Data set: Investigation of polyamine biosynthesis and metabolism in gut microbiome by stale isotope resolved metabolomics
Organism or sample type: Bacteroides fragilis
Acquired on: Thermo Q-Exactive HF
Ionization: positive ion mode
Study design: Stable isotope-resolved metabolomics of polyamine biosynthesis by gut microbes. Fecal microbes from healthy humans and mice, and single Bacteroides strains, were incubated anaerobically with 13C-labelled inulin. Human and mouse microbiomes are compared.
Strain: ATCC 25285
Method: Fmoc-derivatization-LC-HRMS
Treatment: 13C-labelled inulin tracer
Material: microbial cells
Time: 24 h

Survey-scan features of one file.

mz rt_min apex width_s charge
372.126 8.64 1.3e6 8 -
530.226 8.64 1.3e6 7 -
473.218 8.65 3.1e6 10 -
376.313 8.65 2.6e6 7 2
97.992 8.65 1.1e6 3 -
217.046 8.66 4.2e6 24 2
201.071 8.66 3.2e6 26 2
229.573 8.66 2.6e6 8 -
446.207 8.66 1.8e6 7 1
188.547 8.66 1.1e6 8 -
701.233 8.66 9.3e5 10 -
663.270 8.66 9.2e5 8 -
610.731 8.66 8.2e5 7 2
336.107 8.67 2.6e6 10 -
358.115 8.67 2.1e6 12 -
527.182 8.67 1.9e6 13 -
116.066 8.67 1.6e6 8 -
485.190 8.67 1.3e6 9 -
600.270 8.67 1.2e6 9 -
863.134 8.67 9.9e5 12 -
354.936 8.67 9.2e5 12 3
338.100 8.67 8.2e5 5 -
213.139 8.68 1.8e6 9 -
179.077 8.70 4.7e6 11 -
692.296 8.70 4.6e6 10 1
421.134 8.70 3.8e6 21 -
484.187 8.70 3.4e6 9 -
398.118 8.70 2.7e6 20 1
673.238 8.70 2.0e6 12 2
336.345 8.70 1.2e6 13 -
339.946 8.70 1.1e6 9 -
729.189 8.71 7.9e6 13 1
118.086 8.71 6.9e6 10 -
355.165 8.71 5.1e6 10 1
383.196 8.71 5.0e6 12 1
142.050 8.71 4.9e6 12 -
179.077 8.71 3.9e6 10 -
517.689 8.71 3.6e6 4 2
304.871 8.71 3.4e6 5 -
271.112 8.71 3.3e6 9 1
